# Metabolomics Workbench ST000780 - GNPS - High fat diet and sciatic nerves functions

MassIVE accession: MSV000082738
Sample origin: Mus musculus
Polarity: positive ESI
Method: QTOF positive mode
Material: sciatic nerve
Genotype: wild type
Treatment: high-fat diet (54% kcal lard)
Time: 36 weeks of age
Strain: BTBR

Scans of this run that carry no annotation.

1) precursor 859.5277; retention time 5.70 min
m_z <- c(184.0720, 283.0179, 308.2959, 577.5236, 579.5212, 599.4926, 713.4174, 713.4606, 760.5764, 779.6097, 824.5848, 824.6631, 842.6353, 859.5252)
rel <- c(8, 12, 1, 3, 2, 4, 2, 2, 4, 2, 2, 2, 2, 100)

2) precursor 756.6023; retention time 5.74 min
m_z <- c(184.0726, 185.0757, 262.2551, 565.4803, 573.4797, 576.5574, 626.5378, 627.5240, 680.5335, 721.5703, 738.6010, 738.6315, 739.5127, 754.1136)
rel <- c(92, 28, 9, 9, 9, 12, 15, 100, 20, 18, 21, 9, 17, 18)

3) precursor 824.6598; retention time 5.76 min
m_z <- c(100.1120, 227.1286, 489.3620, 491.3655, 507.3670, 509.3824, 599.5010, 601.5165, 601.5533, 617.5080, 639.5345, 651.5262, 771.6077, 789.6190)
rel <- c(11, 15, 8, 15, 46, 73, 23, 53, 5, 13, 32, 5, 100, 86)

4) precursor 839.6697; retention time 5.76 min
m_z <- c(652.5342, 653.5397, 654.5441)
rel <- c(18, 18, 100)

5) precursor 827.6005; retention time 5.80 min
m_z <- c(184.0712, 265.2714, 302.2979, 308.2926, 457.2029, 458.2122, 550.5524, 568.5623, 728.5506, 730.6104, 740.4556, 774.6045, 792.6238, 810.5728)
rel <- c(8, 5, 10, 15, 9, 10, 60, 100, 7, 59, 28, 9, 9, 93)

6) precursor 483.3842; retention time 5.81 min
m_z <- c(61.0123, 87.0259, 99.0253, 117.0371, 143.0901, 181.0995, 199.1162, 283.1775, 284.1806, 327.2709, 409.3536, 427.3495, 483.3872)
rel <- c(1, 1, 3, 28, 3, 1, 5, 1, 2, 1, 15, 2, 100)

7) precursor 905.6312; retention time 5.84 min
m_z <- c(341.3058, 342.3094, 627.5323, 628.5349, 888.5622)
rel <- c(9, 7, 48, 100, 18)

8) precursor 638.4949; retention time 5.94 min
m_z <- c(223.0517, 279.1173, 335.1755, 365.2313, 453.1229, 509.1813, 523.4680, 565.2484, 621.3086, 621.4714, 638.4973)
rel <- c(4, 3, 5, 55, 5, 20, 7, 15, 100, 57, 30)

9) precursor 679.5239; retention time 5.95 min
m_z <- c(59.0630, 184.0728, 185.0782, 679.5278)
rel <- c(22, 4, 2, 100)

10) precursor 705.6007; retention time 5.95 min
m_z <- c(184.0736, 185.0765, 186.0783, 687.5673)
rel <- c(100, 34, 14, 4)

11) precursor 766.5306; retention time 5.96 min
m_z <- c(184.0687, 184.0767, 311.2412, 313.2713, 339.2934, 577.5167, 579.4991, 579.5389, 581.5344, 625.5120, 749.5507, 764.0551, 764.1050, 766.5402)
rel <- c(4, 3, 2, 2, 1, 39, 2, 5, 9, 38, 6, 2, 2, 100)

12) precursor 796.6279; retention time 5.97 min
m_z <- c(183.1372, 227.1269, 279.2324, 297.2416, 389.3026, 467.3768, 483.3641, 505.3507, 523.3620, 591.4966, 743.5891, 761.5895, 779.6014, 796.6258)
rel <- c(4, 10, 8, 3, 8, 5, 26, 23, 66, 49, 5, 53, 93, 100)

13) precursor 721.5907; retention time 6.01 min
m_z <- c(184.0731, 185.0775, 186.0768, 336.2293, 337.2360, 385.2713, 386.2776, 467.3807, 523.4589, 527.4832, 528.3583, 580.4856, 580.5201, 606.5505)
rel <- c(100, 9, 5, 9, 7, 13, 20, 4, 5, 4, 9, 7, 5, 16)

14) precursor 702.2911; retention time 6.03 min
m_z <- c(184.0727, 227.1279, 229.1446, 245.1384, 337.2706, 355.0617, 355.2826, 371.1059, 419.2590, 429.0893, 491.3763, 509.3736, 509.4002, 525.3809)
rel <- c(100, 10, 43, 13, 24, 32, 15, 17, 25, 23, 21, 55, 25, 11)

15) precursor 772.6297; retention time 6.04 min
m_z <- c(264.2673, 336.2881, 339.2889, 434.2645, 506.2888, 574.5529, 587.5370, 592.5649, 754.6165)
rel <- c(5, 18, 100, 6, 3, 8, 10, 9, 21)

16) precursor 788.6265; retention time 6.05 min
m_z <- c(184.0733, 603.5304, 647.5016)
rel <- c(4, 100, 11)

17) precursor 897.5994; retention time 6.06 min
m_z <- c(184.0731, 637.5486, 703.5676, 897.5939)
rel <- c(17, 7, 100, 37)

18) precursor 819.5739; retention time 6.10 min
m_z <- c(184.0719, 264.2679, 265.2707, 559.5623, 577.5733, 603.5322, 630.5497, 634.5791, 739.6229, 802.5727, 819.5735)
rel <- c(11, 7, 4, 5, 3, 7, 5, 4, 100, 4, 80)

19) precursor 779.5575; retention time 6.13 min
m_z <- c(184.0721, 591.5372, 592.5405, 593.5421, 594.5427, 596.4761, 600.5558, 603.5222, 604.5440, 636.5436, 638.5187, 706.5511, 762.5466, 779.5559)
rel <- c(11, 30, 36, 35, 100, 4, 6, 5, 17, 20, 5, 4, 5, 100)

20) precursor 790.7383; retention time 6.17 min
m_z <- c(184.0740, 369.3516, 404.3885, 603.5350, 604.5363, 605.5451, 649.5131)
rel <- c(7, 100, 34, 4, 6, 81, 9)

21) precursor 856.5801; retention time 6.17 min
m_z <- c(184.0743, 383.2413, 491.3762, 507.3748, 577.5060, 579.5313, 595.5799, 596.5837, 614.5934, 757.5548, 776.6449, 821.5899, 839.5638, 856.5810)
rel <- c(13, 2, 2, 2, 1, 35, 1, 2, 2, 2, 3, 1, 7, 100)

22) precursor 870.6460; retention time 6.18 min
m_z <- c(264.2689, 558.5621, 576.5688, 594.5816, 738.6214, 756.6312, 836.5858, 853.6105)
rel <- c(7, 7, 17, 4, 100, 36, 68, 3)

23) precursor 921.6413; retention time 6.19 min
m_z <- c(626.5899, 644.5933, 662.5989, 806.6458, 824.6513, 886.6122, 904.6224, 921.6505)
rel <- c(14, 20, 4, 100, 34, 4, 35, 9)

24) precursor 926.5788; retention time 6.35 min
m_z <- c(184.0729, 732.5505, 926.5784)
rel <- c(11, 100, 25)

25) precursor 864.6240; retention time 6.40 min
m_z <- c(184.0731, 622.6094, 679.5627, 784.6603, 806.5661)
rel <- c(11, 5, 28, 3, 100)

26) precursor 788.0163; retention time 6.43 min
m_z <- c(184.0737, 185.0748, 513.3789, 514.3793, 552.5139, 602.5225, 603.5346, 729.5953, 770.5999, 782.5599)
rel <- c(53, 8, 6, 9, 4, 6, 100, 5, 3, 3)

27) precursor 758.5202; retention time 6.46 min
m_z <- c(86.0984, 125.0010, 184.0741, 184.9638, 496.3382, 756.1352)
rel <- c(4, 8, 100, 5, 4, 15)

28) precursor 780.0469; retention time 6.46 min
m_z <- c(184.0734, 185.0759, 597.4720, 597.4916, 605.5406, 605.5656, 606.5495, 721.4712, 721.4981, 721.5546, 758.5641, 759.5751, 760.5737, 780.0492)
rel <- c(100, 11, 15, 17, 23, 14, 26, 21, 8, 38, 94, 87, 50, 8)

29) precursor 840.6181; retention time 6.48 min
m_z <- c(184.0740, 655.5647, 699.5338, 782.5675)
rel <- c(13, 67, 35, 100)

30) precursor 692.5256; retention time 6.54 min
m_z <- c(184.0731, 577.5170, 675.4885)
rel <- c(52, 100, 5)

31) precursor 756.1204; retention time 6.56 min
m_z <- c(124.9962, 184.0730, 185.0790, 262.2418, 338.2783, 467.3748, 558.5358, 576.5341, 602.5187, 738.5790, 738.6074)
rel <- c(10, 100, 5, 6, 5, 11, 5, 33, 63, 73, 10)

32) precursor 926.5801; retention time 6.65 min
m_z <- c(184.0733, 630.6164, 631.6230, 632.6237, 731.6062, 732.5380, 732.6063, 792.6677, 793.6748, 794.6769, 810.6819, 812.6846, 874.6226, 892.6401)
rel <- c(17, 8, 6, 16, 14, 5, 97, 33, 8, 96, 11, 40, 5, 100)

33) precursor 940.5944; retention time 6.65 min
m_z <- c(184.0731, 746.5689, 808.6647, 826.6788, 906.6279, 940.5984)
rel <- c(10, 100, 12, 5, 6, 28)

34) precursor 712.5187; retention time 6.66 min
m_z <- c(290.2779, 291.2622, 323.2606, 325.2715, 337.2777, 339.2959, 376.2618, 388.2632, 448.2789, 460.2794, 553.4888, 571.5021, 694.5004, 712.5275)
rel <- c(2, 3, 1, 32, 12, 4, 7, 20, 3, 3, 2, 22, 6, 100)

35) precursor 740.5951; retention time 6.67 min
m_z <- c(184.0748, 250.2505, 262.2559, 280.2664, 313.2718, 530.5333, 542.5316, 560.5394, 578.5466, 599.5034, 681.4868, 722.5905, 731.6093, 740.6006)
rel <- c(15, 4, 35, 4, 4, 5, 17, 41, 8, 39, 8, 100, 4, 41)

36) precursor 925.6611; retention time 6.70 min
m_z <- c(184.0735, 264.2679, 613.6078, 630.6154, 631.6193, 649.6302, 731.6036, 792.6665, 793.6719, 811.6829, 873.6281, 891.6401, 908.6611)
rel <- c(16, 4, 7, 5, 20, 5, 89, 6, 100, 40, 3, 66, 4)

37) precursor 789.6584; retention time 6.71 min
m_z <- c(184.0732, 604.5379, 731.6039)
rel <- c(28, 6, 100)

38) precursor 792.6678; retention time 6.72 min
m_z <- c(184.0737, 264.2688, 605.5499, 606.5511, 607.5551, 612.6052, 614.6216, 630.6187, 651.5331, 734.5671, 790.0494)
rel <- c(100, 25, 8, 11, 67, 13, 3, 6, 13, 82, 5)

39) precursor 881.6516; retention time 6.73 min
m_z <- c(264.2689, 586.5883, 604.6030, 622.6124, 766.6531, 784.6625, 846.6080, 864.6152)
rel <- c(8, 8, 21, 4, 100, 32, 4, 52)

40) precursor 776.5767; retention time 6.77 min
m_z <- c(184.0729, 339.2898, 340.2926, 341.2961, 385.2729, 386.2765, 387.2791, 390.2765, 391.2791, 392.2823, 591.5688, 634.5246, 635.5308, 718.5705)
rel <- c(8, 6, 6, 4, 20, 38, 27, 12, 18, 9, 100, 3, 29, 24)

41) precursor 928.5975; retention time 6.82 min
m_z <- c(184.0734, 616.6014, 634.6133, 650.6436, 651.6471, 652.6459, 734.5659, 796.6646, 812.6955, 814.6874, 894.6398, 928.5958)
rel <- c(10, 8, 14, 9, 6, 16, 100, 58, 6, 36, 56, 26)

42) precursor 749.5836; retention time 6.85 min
m_z <- c(184.0725, 364.2592, 365.2617, 385.2735, 386.2780, 567.5484, 569.5624, 585.5616, 587.5688, 605.5495, 606.5509, 608.5144, 608.5712, 749.5845)
rel <- c(17, 9, 4, 15, 20, 4, 8, 5, 12, 7, 72, 6, 14, 100)

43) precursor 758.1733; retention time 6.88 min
m_z <- c(125.0008, 184.0734, 185.0777, 264.2718, 578.5511, 726.5479, 733.6065, 734.5708, 736.5765, 740.6131, 755.5998)
rel <- c(3, 100, 6, 5, 4, 5, 4, 4, 4, 11, 9)

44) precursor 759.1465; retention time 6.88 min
m_z <- c(184.0725, 185.0749, 264.2626, 560.5444, 577.5294, 578.5440, 605.5515, 734.5700, 735.5789, 740.6064, 741.6161, 756.5352, 756.5970, 757.5539)
rel <- c(100, 10, 5, 8, 4, 8, 10, 9, 10, 15, 10, 5, 5, 6)

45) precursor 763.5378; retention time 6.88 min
m_z <- c(184.0735, 185.0766, 186.0779, 187.0795, 566.5485, 584.5601, 746.6125, 761.1474)
rel <- c(100, 44, 33, 5, 4, 7, 6, 7)

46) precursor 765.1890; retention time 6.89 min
m_z <- c(184.0733, 185.0769, 186.0777, 187.0819, 566.5425, 567.5521, 580.5382, 585.5603, 747.6132, 748.6193, 760.5825, 761.5782, 763.5728, 763.6005)
rel <- c(100, 44, 52, 17, 6, 10, 8, 15, 14, 8, 6, 9, 9, 9)

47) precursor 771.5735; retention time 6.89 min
m_z <- c(184.0732, 262.2534, 263.2543, 572.5383, 573.5425, 590.5480, 591.5525, 599.4990, 630.5425, 723.4846, 753.6025, 760.5826, 761.5901, 762.5871)
rel <- c(24, 11, 7, 6, 26, 7, 31, 8, 16, 13, 100, 82, 8, 6)

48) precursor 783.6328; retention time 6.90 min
m_z <- c(146.9819, 184.0734, 578.5206, 599.4935, 600.5032, 723.4880, 724.4920, 765.6294, 781.0593, 783.6289)
rel <- c(4, 45, 7, 2, 19, 3, 32, 2, 2, 100)

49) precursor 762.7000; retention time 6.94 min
m_z <- c(125.0002, 184.0733, 185.0761, 186.0777, 385.2734, 760.1465)
rel <- c(6, 100, 53, 26, 6, 11)

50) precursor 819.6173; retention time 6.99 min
m_z <- c(184.0733, 633.5789, 634.5812, 761.5853)
rel <- c(5, 13, 100, 35)

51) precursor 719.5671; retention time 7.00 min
m_z <- c(577.5182, 578.5203)
rel <- c(11, 100)

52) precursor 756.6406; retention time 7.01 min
m_z <- c(184.0738, 262.2531, 263.2571, 264.2614, 557.5469, 558.5522, 574.5588, 575.5569, 576.5611, 594.5781, 604.5407, 615.5303, 738.6129)
rel <- c(15, 13, 12, 5, 4, 8, 4, 9, 34, 4, 6, 5, 100)

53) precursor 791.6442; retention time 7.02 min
m_z <- c(605.5479, 606.5527)
rel <- c(11, 100)

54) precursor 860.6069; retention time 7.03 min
m_z <- c(184.0730, 651.5282, 760.5840, 761.5861, 780.6746, 860.6136)
rel <- c(19, 2, 3, 23, 2, 100)

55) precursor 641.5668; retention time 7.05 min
m_z <- c(265.2517, 339.2917, 341.3043, 605.5464, 605.5813, 606.5610, 623.5389, 623.5639, 641.5665)
rel <- c(5, 10, 9, 100, 8, 5, 3, 10, 11)

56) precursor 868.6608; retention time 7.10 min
m_z <- c(184.0737, 397.3668, 683.5953, 810.5973)
rel <- c(11, 4, 63, 100)

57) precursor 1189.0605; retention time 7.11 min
m_z <- c(289.1514, 937.1068, 1050.1921, 1087.3374, 1087.6732, 1120.3591, 1120.6930, 1123.7300, 1173.2566, 1173.7592, 1178.0406, 1183.3834, 1183.7153, 1189.0551)
rel <- c(8, 7, 9, 9, 7, 33, 32, 8, 10, 7, 8, 100, 99, 9)

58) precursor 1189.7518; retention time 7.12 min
m_z <- c(289.1514, 937.6099, 1050.6932, 1088.0021, 1120.6936, 1121.0262, 1121.3601, 1140.0374, 1173.7607, 1174.2650, 1178.3773, 1183.7170, 1184.0533, 1184.3873)
rel <- c(7, 5, 6, 8, 12, 33, 12, 6, 7, 7, 10, 24, 100, 39)

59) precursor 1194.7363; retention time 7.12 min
m_z <- c(289.1513, 1050.1896, 1087.3342, 1087.6714, 1120.3574, 1120.6918, 1173.2570, 1177.7108, 1178.0426, 1183.3834, 1183.7185, 1184.0507, 1189.0573, 1189.3939)
rel <- c(9, 9, 8, 9, 36, 42, 11, 10, 9, 100, 87, 9, 10, 9)

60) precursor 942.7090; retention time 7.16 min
m_z <- c(184.0738, 630.6181, 648.6288, 666.6435, 748.5820, 810.6801, 828.6882, 890.6362, 908.6466, 925.6689)
rel <- c(7, 12, 18, 3, 63, 100, 42, 4, 51, 5)
